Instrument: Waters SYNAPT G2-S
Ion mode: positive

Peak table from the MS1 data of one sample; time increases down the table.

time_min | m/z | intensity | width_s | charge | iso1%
11.01 | 559.516 | 5.8e2 | 8 | - | -
11.01 | 553.371 | 5.0e2 | 6 | - | -
11.01 | 820.563 | 4.7e2 | 48 | - | -
11.01 | 775.585 | 4.5e2 | 106 | - | -
11.01 | 944.700 | 3.9e2 | 13 | - | -
11.02 | 575.489 | 6.6e2 | 7 | - | -
11.02 | 920.735 | 4.5e2 | 24 | - | -
11.02 | 485.342 | 4.2e2 | 7 | - | -
11.02 | 790.582 | 3.5e2 | 7 | - | -
11.05 | 485.303 | 6.3e3 | 14 | 1 | 24
11.05 | 469.330 | 4.3e3 | 15 | 1 | 33
11.05 | 447.346 | 7.6e2 | 16 | 1 | 48
11.05 | 733.532 | 5.5e2 | 15 | - | -
11.05 | 656.490 | 4.8e2 | 16 | - | -
11.05 | 915.679 | 4.6e2 | 10 | - | -
11.05 | 1001.814 | 3.9e2 | 17 | - | -
11.07 | 572.489 | 4.5e3 | 7 | 1 | 38
11.07 | 577.445 | 4.2e3 | 8 | 1 | 42
11.07 | 383.316 | 3.3e3 | 8 | 1 | 25
11.07 | 694.550 | 6.9e2 | 6 | - | -
11.07 | 665.509 | 6.3e2 | 8 | - | -
11.07 | 668.619 | 5.4e2 | 46 | - | -
11.07 | 523.342 | 5.2e2 | 7 | - | -
11.07 | 978.839 | 4.0e2 | 9 | - | -
11.07 | 194.117 | 3.7e2 | 10 | - | -
11.07 | 904.693 | 3.7e2 | 17 | - | -
11.07 | 776.623 | 3.6e2 | 18 | - | -
11.09 | 732.508 | 8.8e2 | 8 | - | -
11.09 | 335.168 | 6.8e2 | 11 | - | -
11.09 | 827.633 | 5.2e2 | 11 | - | -
11.09 | 677.474 | 5.0e2 | 15 | - | -
11.09 | 282.279 | 4.1e2 | 12 | - | -
11.09 | 722.549 | 4.0e2 | 28 | - | -
11.09 | 532.469 | 4.0e2 | 4 | - | -
11.09 | 921.746 | 4.0e2 | 17 | - | -
11.09 | 720.533 | 3.5e2 | 21 | - | -
11.10 | 752.587 | 3.0e3 | 4 | 1 | 49
11.10 | 453.442 | 4.8e2 | 10 | - | -
11.10 | 792.671 | 4.6e2 | 47 | - | -
11.10 | 682.517 | 4.0e2 | 5 | - | -
11.10 | 556.438 | 3.7e2 | 9 | - | -
11.12 | 514.534 | 7.4e2 | 7 | - | -
11.12 | 1041.774 | 6.1e2 | 37 | - | -
11.12 | 655.472 | 5.6e2 | 8 | - | -
11.12 | 639.489 | 3.8e2 | 13 | - | -
11.14 | 495.266 | 1.5e3 | 7 | 1 | 31
11.14 | 689.534 | 4.5e2 | 24 | - | -
11.14 | 714.587 | 4.0e2 | 9 | - | -
11.14 | 737.556 | 4.0e2 | 35 | - | -
11.14 | 915.668 | 3.8e2 | 11 | - | -
11.14 | 526.431 | 3.6e2 | 54 | - | -
11.15 | 731.492 | 6.1e3 | 7 | 1 | 59
11.15 | 721.509 | 1.7e3 | 6 | 1 | 48
11.15 | 551.327 | 1.2e3 | 10 | 1 | 41
11.15 | 909.791 | 5.5e2 | 21 | - | -
11.15 | 789.593 | 5.4e2 | 24 | - | -
11.15 | 680.490 | 4.7e2 | 10 | - | -
11.15 | 594.458 | 4.2e2 | 21 | - | -
11.15 | 1132.783 | 3.8e2 | 4 | - | -
11.17 | 607.391 | 2.7e3 | 7 | 1 | 47
11.17 | 551.331 | 1.4e3 | 8 | 1 | 36
11.17 | 708.511 | 1.3e3 | 6 | 1 | 39
11.17 | 736.543 | 1.0e3 | 8 | 1 | 59
11.17 | 952.810 | 8.0e2 | 45 | - | -
11.17 | 750.523 | 6.0e2 | 6 | - | -
11.17 | 694.497 | 5.9e2 | 7 | 1 | 59
11.17 | 748.557 | 4.9e2 | 33 | 1 | 50
11.17 | 682.563 | 4.4e2 | 10 | - | -
11.17 | 681.482 | 4.2e2 | 9 | - | -
11.17 | 337.104 | 3.7e2 | 18 | - | -
11.19 | 708.562 | 3.0e3 | 5 | 1 | 46
11.19 | 439.197 | 1.1e3 | 14 | - | -
11.19 | 464.351 | 7.3e2 | 5 | - | -
11.19 | 746.552 | 3.6e2 | 12 | - | -
11.21 | 448.377 | 7.7e2 | 5 | - | -
11.21 | 930.720 | 6.2e2 | 36 | - | -
11.21 | 594.374 | 4.4e2 | 5 | - | -
11.21 | 952.801 | 4.3e2 | 9 | - | -
11.21 | 465.354 | 4.1e2 | 4 | - | -
11.21 | 728.604 | 3.5e2 | 25 | - | -
11.22 | 818.609 | 6.8e2 | 48 | - | -
11.22 | 739.580 | 4.8e2 | 14 | - | -
11.22 | 904.699 | 4.6e2 | 14 | - | -
11.22 | 173.077 | 4.1e2 | 16 | - | -
11.22 | 738.560 | 3.8e2 | 8 | - | -
11.24 | 885.721 | 8.7e2 | 7 | - | -
11.24 | 580.515 | 7.4e2 | 6 | - | -
11.24 | 747.542 | 3.5e2 | 7 | - | -
11.26 | 789.600 | 6.3e2 | 53 | 1 | 64
11.26 | 506.320 | 6.2e2 | 9 | - | -
11.26 | 931.728 | 4.6e2 | 20 | - | -
11.27 | 693.534 | 1.8e3 | 3 | - | -
11.27 | 577.336 | 8.4e2 | 31 | - | -
11.27 | 733.517 | 5.8e2 | 22 | - | -
11.27 | 399.250 | 4.1e2 | 58 | - | -
11.29 | 664.535 | 1.9e3 | 4 | - | -
11.29 | 687.467 | 3.6e2 | 7 | - | -
11.32 | 901.690 | 2.9e3 | 93 | - | -
11.32 | 350.255 | 8.0e2 | 80 | 1 | 36
11.32 | 672.541 | 5.0e2 | 8 | - | -
11.32 | 910.721 | 4.9e2 | 9 | 1 | 48
11.32 | 702.531 | 4.9e2 | 11 | - | -
11.32 | 780.554 | 4.8e2 | 38 | 1 | 63
11.32 | 577.448 | 4.5e2 | 11 | - | -
11.32 | 964.771 | 4.3e2 | 6 | - | -
11.34 | 693.531 | 2.5e3 | 12 | 2 | 83
11.34 | 201.002 | 4.3e2 | 33 | - | -
11.35 | 485.303 | 4.8e3 | 5 | 1 | 33
11.35 | 469.329 | 3.4e3 | 7 | - | -
11.35 | 689.486 | 8.2e2 | 14 | - | -
11.35 | 1041.779 | 5.9e2 | 15 | - | -
11.35 | 551.342 | 4.0e2 | 10 | - | -
11.35 | 739.568 | 3.6e2 | 16 | - | -
11.37 | 499.320 | 7.6e2 | 19 | - | -
11.37 | 489.293 | 6.6e2 | 29 | - | -
11.37 | 149.024 | 3.9e2 | 18 | - | -
11.37 | 787.579 | 3.9e2 | 20 | - | -
11.37 | 1021.847 | 3.8e2 | 17 | - | -
11.37 | 909.708 | 3.7e2 | 9 | 1 | 82
11.39 | 473.308 | 5.2e2 | 9 | - | -
11.39 | 717.509 | 4.9e2 | 15 | - | -
11.39 | 866.692 | 4.3e2 | 26 | - | -
11.39 | 312.363 | 4.2e2 | 188 | - | -
11.39 | 664.465 | 4.2e2 | 20 | - | -
11.39 | 720.521 | 4.2e2 | 26 | - | -
11.39 | 871.649 | 4.1e2 | 15 | - | -
11.39 | 818.596 | 3.6e2 | 24 | - | -
11.39 | 494.353 | 3.6e2 | 5 | - | -
11.39 | 334.338 | 3.6e2 | 21 | - | -
11.41 | 944.706 | 4.5e2 | 16 | - | -
11.41 | 574.539 | 3.7e2 | 8 | - | -
11.41 | 724.611 | 3.7e2 | 21 | - | -
11.41 | 876.714 | 3.6e2 | 10 | - | -
11.42 | 620.509 | 1.1e3 | 4 | - | -
11.42 | 351.142 | 5.4e2 | 71 | - | -
11.42 | 483.344 | 4.4e2 | 20 | - | -
11.42 | 658.513 | 4.3e2 | 19 | - | -
11.42 | 215.127 | 4.0e2 | 17 | - | -
11.42 | 952.725 | 3.6e2 | 16 | - | -
11.44 | 864.679 | 6.0e2 | 10 | - | -
11.44 | 931.760 | 4.6e2 | 6 | - | -
11.44 | 556.444 | 4.2e2 | 27 | - | -
11.44 | 717.563 | 3.6e2 | 36 | - | -
11.44 | 677.476 | 3.6e2 | 11 | - | -
11.46 | 429.240 | 1.0e3 | 122 | - | -
11.46 | 958.647 | 7.3e2 | 6 | - | -
11.46 | 745.541 | 6.8e2 | 19 | 1 | 56
11.46 | 903.683 | 4.4e2 | 14 | - | -
11.46 | 946.754 | 4.4e2 | 17 | 1 | 79
11.46 | 814.600 | 3.6e2 | 11 | - | -
11.47 | 517.334 | 5.7e2 | 27 | - | -
11.47 | 731.578 | 4.5e2 | 30 | - | -
11.47 | 739.579 | 4.1e2 | 11 | - | -
11.47 | 393.300 | 4.0e2 | 13 | - | -
11.47 | 215.126 | 3.5e2 | 22 | - | -
11.49 | 531.409 | 1.2e3 | 4 | 1 | 51
11.49 | 577.443 | 5.8e2 | 19 | - | -
11.49 | 712.607 | 3.8e2 | 33 | - | -
11.51 | 775.583 | 4.6e2 | 9 | - | -
11.51 | 731.524 | 4.3e2 | 33 | - | -
11.51 | 699.596 | 3.6e2 | 26 | - | -
11.53 | 726.538 | 6.7e2 | 45 | - | -
11.53 | 957.769 | 5.6e2 | 22 | - | -
11.53 | 194.118 | 4.1e2 | 11 | - | -
11.53 | 914.677 | 3.8e2 | 20 | - | -
11.54 | 790.600 | 5.0e2 | 28 | - | -
11.54 | 833.240 | 4.2e2 | 33 | - | -
11.54 | 990.780 | 3.8e2 | 25 | - | -
11.54 | 325.212 | 3.7e2 | 65 | - | -
11.56 | 1035.748 | 3.7e3 | 5 | 1 | 52
11.56 | 544.458 | 9.3e2 | 23 | - | -
11.56 | 663.454 | 5.6e2 | 15 | - | -
11.56 | 236.165 | 5.1e2 | 10 | - | -
11.56 | 777.543 | 4.2e2 | 30 | - | -
11.56 | 789.591 | 3.8e2 | 15 | - | -
11.56 | 759.505 | 3.7e2 | 12 | - | -
11.56 | 363.309 | 3.6e2 | 15 | - | -
11.59 | 533.311 | 9.2e2 | 95 | - | -
11.59 | 466.535 | 7.9e2 | 7 | - | -
11.59 | 734.548 | 3.8e2 | 6 | - | -
11.59 | 768.583 | 3.7e2 | 9 | - | -
11.59 | 619.435 | 3.5e2 | 8 | - | -
11.61 | 815.570 | 5.0e2 | 18 | - | -
11.61 | 733.527 | 4.8e2 | 7 | - | -
11.61 | 773.570 | 4.4e2 | 29 | - | -
11.61 | 740.639 | 4.2e2 | 38 | - | -
11.61 | 1001.813 | 3.9e2 | 25 | - | -
11.61 | 550.420 | 3.6e2 | 9 | - | -
11.62 | 682.510 | 7.3e2 | 76 | - | -
11.62 | 159.059 | 5.4e2 | 88 | - | -
11.62 | 171.151 | 4.9e2 | 16 | - | -
11.62 | 994.740 | 4.6e2 | 15 | - | -
11.62 | 638.558 | 4.5e2 | 7 | - | -
11.62 | 691.485 | 4.1e2 | 11 | - | -
11.62 | 761.560 | 3.5e2 | 5 | - | -
11.64 | 885.720 | 1.0e3 | 14 | - | -
11.64 | 814.581 | 8.9e2 | 38 | - | -
11.64 | 761.571 | 7.2e2 | 33 | - | -
11.64 | 827.627 | 5.5e2 | 27 | - | -
11.64 | 787.587 | 5.3e2 | 21 | - | -
11.64 | 714.586 | 4.7e2 | 28 | - | -
11.64 | 551.503 | 4.2e2 | 84 | - | -
11.64 | 788.628 | 4.0e2 | 9 | - | -
11.66 | 809.574 | 8.7e2 | 14 | - | -
11.66 | 904.700 | 5.2e2 | 42 | - | -
11.66 | 133.065 | 4.6e2 | 15 | - | -
11.66 | 471.384 | 4.2e2 | 6 | - | -
11.66 | 745.595 | 3.9e2 | 25 | - | -
11.66 | 715.487 | 3.8e2 | 16 | - | -
11.66 | 748.551 | 3.7e2 | 8 | - | -
11.67 | 973.737 | 2.3e3 | 94 | - | -
11.67 | 908.792 | 8.3e2 | 50 | - | -
11.67 | 594.370 | 5.1e2 | 94 | - | -
11.67 | 570.459 | 4.5e2 | 20 | - | -
11.67 | 756.639 | 4.4e2 | 14 | 1 | 56
11.67 | 788.585 | 4.3e2 | 33 | - | -
11.67 | 199.181 | 4.0e2 | 47 | - | -
11.67 | 810.629 | 3.6e2 | 12 | 1 | 57
11.69 | 722.552 | 2.3e3 | 12 | 2 | 77
11.69 | 723.553 | 9.2e2 | 14 | - | -
11.69 | 815.586 | 5.0e2 | 18 | - | -
11.69 | 527.247 | 4.6e2 | 34 | - | -
11.69 | 721.513 | 4.4e2 | 9 | - | -
11.69 | 777.572 | 4.0e2 | 7 | - | -
11.69 | 788.639 | 3.9e2 | 17 | - | -
11.69 | 870.659 | 3.7e2 | 6 | - | -
11.71 | 577.336 | 8.0e2 | 95 | - | -
11.71 | 902.729 | 4.6e2 | 20 | - | -
11.71 | 683.512 | 4.3e2 | 43 | - | -
11.71 | 766.656 | 4.2e2 | 24 | - | -
11.73 | 505.184 | 1.1e3 | 88 | - | -
11.73 | 950.717 | 6.0e2 | 13 | - | -
11.73 | 909.799 | 5.0e2 | 38 | - | -
11.73 | 566.394 | 5.0e2 | 12 | - | -
11.73 | 759.552 | 3.5e2 | 6 | - | -
11.74 | 809.567 | 7.1e2 | 13 | 1 | 63
11.74 | 762.569 | 6.6e2 | 10 | - | -
11.74 | 742.620 | 5.1e2 | 17 | - | -
11.74 | 671.456 | 3.8e2 | 22 | - | -
11.74 | 1046.848 | 3.7e2 | 39 | - | -
11.76 | 445.264 | 9.3e2 | 38 | - | -
11.76 | 832.240 | 6.3e2 | 38 | - | -
11.76 | 876.712 | 5.5e2 | 13 | 1 | 60
11.76 | 733.516 | 5.5e2 | 12 | - | -
11.76 | 719.549 | 5.4e2 | 6 | - | -
11.76 | 593.413 | 4.8e2 | 8 | - | -
11.76 | 638.398 | 3.8e2 | 6 | - | -
11.76 | 822.665 | 3.6e2 | 29 | - | -
11.78 | 906.688 | 7.1e2 | 9 | 1 | 71
11.78 | 790.587 | 6.5e2 | 14 | - | -
11.78 | 733.530 | 6.5e2 | 14 | - | -
11.78 | 719.525 | 6.3e2 | 19 | - | -
11.78 | 871.651 | 4.0e2 | 16 | - | -
11.78 | 975.737 | 3.8e2 | 31 | - | -
11.78 | 795.611 | 3.8e2 | 12 | - | -
11.78 | 705.471 | 3.8e2 | 9 | - | -
11.78 | 694.537 | 3.5e2 | 17 | - | -
11.78 | 335.125 | 3.5e2 | 18 | - | -
11.78 | 230.141 | 3.5e2 | 24 | - | -
11.79 | 813.601 | 6.0e2 | 28 | - | -
11.79 | 952.799 | 5.0e2 | 10 | - | -
11.79 | 598.629 | 4.5e2 | 29 | - | -
11.79 | 236.168 | 3.9e2 | 20 | - | -
11.79 | 746.550 | 3.6e2 | 15 | - | -
11.81 | 770.562 | 6.6e2 | 10 | - | -
11.81 | 836.645 | 4.5e2 | 14 | - | -
11.81 | 686.554 | 4.4e2 | 18 | 1 | 54
11.81 | 696.581 | 4.2e2 | 22 | - | -
11.81 | 909.707 | 3.7e2 | 7 | - | -
11.83 | 691.491 | 1.5e3 | 16 | 1 | 50
11.83 | 862.660 | 7.7e2 | 12 | 1 | 70
11.83 | 675.518 | 6.1e2 | 20 | - | -
11.83 | 906.699 | 5.3e2 | 8 | - | -
11.83 | 670.561 | 4.9e2 | 23 | 1 | 69
11.83 | 931.736 | 4.9e2 | 16 | - | -
11.86 | 971.732 | 7.2e3 | 157 | - | -
11.86 | 734.536 | 7.3e2 | 21 | 1 | 39
11.86 | 913.737 | 6.6e2 | 11 | - | -
11.86 | 787.581 | 5.0e2 | 12 | - | -
11.86 | 561.361 | 4.5e2 | 133 | - | -
11.86 | 664.508 | 4.4e2 | 21 | - | -
11.87 | 612.556 | 1.1e3 | 7 | 1 | 49
11.87 | 485.304 | 9.8e2 | 8 | 1 | 26
11.87 | 814.599 | 6.2e2 | 21 | - | -
11.87 | 732.524 | 4.4e2 | 9 | - | -
11.87 | 1042.779 | 4.3e2 | 56 | - | -
11.87 | 621.454 | 4.3e2 | 59 | - | -
11.87 | 173.078 | 4.0e2 | 63 | - | -
11.87 | 627.432 | 3.7e2 | 49 | - | -
11.87 | 818.644 | 3.5e2 | 7 | - | -
11.89 | 775.584 | 5.6e2 | 14 | - | -
11.89 | 593.599 | 4.3e2 | 17 | - | -
11.89 | 782.611 | 3.7e2 | 6 | - | -
11.91 | 955.758 | 2.4e3 | 192 | - | -
11.91 | 663.459 | 9.6e2 | 17 | - | -
11.91 | 706.506 | 5.4e2 | 40 | 1 | 64
11.91 | 605.487 | 4.5e2 | 25 | - | -
11.94 | 952.810 | 7.3e2 | 44 | - | -
11.94 | 522.385 | 6.5e2 | 50 | - | -
11.94 | 792.669 | 3.7e2 | 16 | - | -
11.94 | 647.486 | 3.6e2 | 7 | - | -
11.96 | 816.586 | 6.6e2 | 13 | - | -
11.96 | 870.653 | 5.3e2 | 52 | 1 | 55
11.96 | 1002.816 | 5.2e2 | 16 | - | -
11.96 | 689.533 | 4.8e2 | 23 | - | -
11.96 | 761.580 | 4.2e2 | 12 | - | -
11.96 | 482.406 | 3.5e2 | 32 | - | -
11.98 | 818.632 | 7.5e2 | 16 | 1 | 57
11.98 | 690.532 | 4.3e2 | 19 | - | -
11.98 | 833.244 | 4.2e2 | 19 | - | -
11.99 | 972.735 | 4.5e3 | 174 | - | -
11.99 | 880.760 | 1.6e3 | 106 | 1 | 50
11.99 | 974.730 | 6.7e2 | 9 | - | -
11.99 | 943.701 | 5.7e2 | 52 | - | -
11.99 | 539.354 | 5.1e2 | 14 | - | -
11.99 | 783.602 | 5.0e2 | 37 | - | -
11.99 | 827.620 | 4.5e2 | 13 | - | -
11.99 | 914.674 | 4.1e2 | 30 | - | -
11.99 | 818.594 | 3.7e2 | 10 | - | -
12.01 | 764.555 | 8.2e2 | 24 | - | -
12.01 | 733.542 | 7.6e2 | 64 | - | -
12.01 | 732.502 | 7.6e2 | 17 | - | -
12.01 | 269.100 | 7.1e2 | 73 | - | -
12.01 | 718.508 | 3.5e2 | 14 | - | -
12.03 | 727.541 | 7.0e2 | 15 | - | -
12.03 | 791.578 | 5.5e2 | 27 | - | -
12.03 | 931.722 | 5.0e2 | 51 | - | -
12.03 | 594.455 | 3.5e2 | 13 | - | -
12.05 | 1096.850 | 4.2e2 | 13 | - | -
12.05 | 195.124 | 3.9e2 | 26 | - | -
12.06 | 715.484 | 5.4e2 | 12 | - | -
12.06 | 677.477 | 4.9e2 | 32 | - | -
12.06 | 506.314 | 4.8e2 | 9 | - | -
12.06 | 739.575 | 4.6e2 | 18 | - | -
12.06 | 952.730 | 3.5e2 | 32 | - | -
12.08 | 957.764 | 6.6e2 | 40 | - | -
12.08 | 774.607 | 5.5e2 | 17 | - | -
12.08 | 215.127 | 4.4e2 | 45 | - | -
12.08 | 393.299 | 4.1e2 | 24 | - | -
12.08 | 744.554 | 4.0e2 | 20 | - | -
12.08 | 1020.841 | 3.7e2 | 39 | - | -
12.08 | 423.221 | 3.6e2 | 18 | - | -
12.10 | 764.563 | 1.1e3 | 23 | 1 | 52
12.10 | 171.150 | 7.5e2 | 33 | - | -
12.10 | 731.581 | 4.0e2 | 15 | - | -
12.13 | 751.573 | 1.4e3 | 12 | 2 | 94
12.13 | 705.505 | 9.6e2 | 38 | - | -
12.13 | 539.380 | 7.4e2 | 12 | - | -
12.13 | 909.795 | 6.4e2 | 54 | - | -
12.13 | 667.454 | 6.2e2 | 13 | 1 | 39
12.13 | 550.416 | 5.0e2 | 27 | - | -
12.13 | 776.586 | 4.7e2 | 7 | - | -
12.13 | 629.557 | 4.1e2 | 21 | - | -
12.13 | 943.708 | 3.8e2 | 6 | - | -
12.13 | 853.628 | 3.5e2 | 15 | - | -
12.13 | 735.541 | 3.5e2 | 20 | - | -
12.14 | 668.620 | 3.8e3 | 14 | 1 | 48
12.14 | 489.287 | 8.7e2 | 40 | - | -
12.14 | 402.357 | 5.4e2 | 23 | - | -
12.14 | 635.493 | 5.0e2 | 27 | - | -
12.14 | 733.512 | 4.4e2 | 31 | - | -
12.14 | 688.520 | 4.1e2 | 6 | - | -
12.14 | 721.536 | 3.8e2 | 14 | - | -
12.14 | 835.615 | 3.7e2 | 7 | - | -
12.14 | 418.265 | 3.6e2 | 16 | - | -
12.14 | 598.633 | 3.6e2 | 16 | - | -
12.16 | 752.579 | 8.3e2 | 4 | - | -
12.16 | 776.533 | 4.9e2 | 12 | - | -
12.16 | 826.618 | 4.8e2 | 27 | - | -
12.16 | 705.544 | 3.5e2 | 12 | - | -
12.18 | 694.635 | 5.6e2 | 42 | - | -
12.18 | 811.589 | 5.1e2 | 23 | - | -
12.18 | 677.473 | 4.9e2 | 10 | - | -
12.18 | 606.468 | 4.3e2 | 9 | - | -
12.18 | 187.145 | 4.2e2 | 36 | - | -
12.18 | 882.769 | 3.8e2 | 42 | - | -
12.18 | 815.592 | 3.7e2 | 24 | - | -
12.19 | 365.136 | 5.0e2 | 28 | - | -
12.19 | 768.670 | 4.0e2 | 30 | - | -
12.19 | 820.622 | 3.6e2 | 13 | - | -
12.21 | 951.806 | 1.9e3 | 61 | - | -
12.21 | 793.590 | 6.9e2 | 13 | 1 | 53
12.21 | 738.583 | 5.4e2 | 13 | - | -
12.21 | 670.627 | 4.8e2 | 17 | - | -
12.21 | 931.762 | 3.9e2 | 37 | - | -
12.23 | 914.752 | 6.3e2 | 28 | - | -
12.23 | 818.605 | 6.0e2 | 54 | - | -
12.23 | 544.455 | 5.2e2 | 14 | 1 | 55
12.23 | 704.556 | 4.4e2 | 10 | - | -
12.23 | 1046.848 | 3.5e2 | 8 | - | -
12.25 | 539.385 | 1.5e3 | 7 | 1 | 29
12.25 | 628.551 | 6.7e2 | 21 | - | -
12.25 | 696.578 | 4.5e2 | 16 | - | -
12.26 | 696.651 | 1.4e3 | 25 | 1 | 47
12.26 | 649.482 | 1.2e3 | 21 | 1 | 40
12.26 | 864.675 | 5.9e2 | 29 | - | -
12.26 | 745.537 | 5.0e2 | 30 | - | -
12.26 | 379.195 | 4.9e2 | 72 | - | -
12.26 | 512.380 | 4.1e2 | 69 | - | -
12.26 | 683.511 | 3.6e2 | 10 | - | -
